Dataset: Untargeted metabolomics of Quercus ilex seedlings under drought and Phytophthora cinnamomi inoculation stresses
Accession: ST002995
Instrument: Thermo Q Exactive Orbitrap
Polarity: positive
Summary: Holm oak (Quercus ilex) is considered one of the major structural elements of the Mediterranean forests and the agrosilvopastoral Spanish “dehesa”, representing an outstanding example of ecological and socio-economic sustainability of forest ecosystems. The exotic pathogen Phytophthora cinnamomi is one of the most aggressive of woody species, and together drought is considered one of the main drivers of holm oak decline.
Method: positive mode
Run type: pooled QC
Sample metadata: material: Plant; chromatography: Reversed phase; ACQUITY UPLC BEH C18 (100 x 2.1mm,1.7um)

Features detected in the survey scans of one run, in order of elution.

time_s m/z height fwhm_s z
615 262.2138 2.2e6 4 -
615 240.2318 1.6e6 5 -
615 104.1068 1.6e6 3 -
616 297.2397 2.6e6 5 1
616 369.2759 1.5e6 4 -
616 149.0179 1.1e6 29 -
616 149.0056 1.0e6 79 -
616 477.3332 3.6e6 4 1
616 288.2296 1.3e6 3 -
616 365.2656 1.0e6 7 -
617 341.2657 5.5e6 4 1
617 497.3594 5.0e6 4 1
617 380.3366 1.5e6 4 -
617 263.1978 1.2e6 2 -
617 363.3100 1.0e6 4 -
618 429.3180 8.0e6 4 1
618 385.2918 8.0e6 5 1
618 473.3442 5.8e6 5 1
618 517.3703 3.7e6 5 1
618 353.2673 2.7e6 3 -
618 424.3626 1.5e6 4 -
618 116.9816 9.4e5 16 -
618 367.2451 8.5e5 4 -
619 561.3966 2.2e6 5 1
619 468.3888 2.0e6 4 1
619 512.4150 2.0e6 5 1
619 368.2190 1.5e6 3 -
619 556.4411 1.2e6 4 -
619 605.4227 1.1e6 5 -
620 172.1329 6.7e6 3 -
620 292.2033 6.4e6 4 1
620 237.2209 4.7e6 2 -
620 194.1148 4.6e6 3 -
620 344.2166 3.3e6 2 -
620 322.2224 1.6e6 2 -
620 187.1326 1.5e6 2 -
620 109.1010 1.2e6 4 -
620 554.3811 1.1e6 2 -
620 400.3110 8.9e5 8 -
620 677.3710 4.5e6 2 1
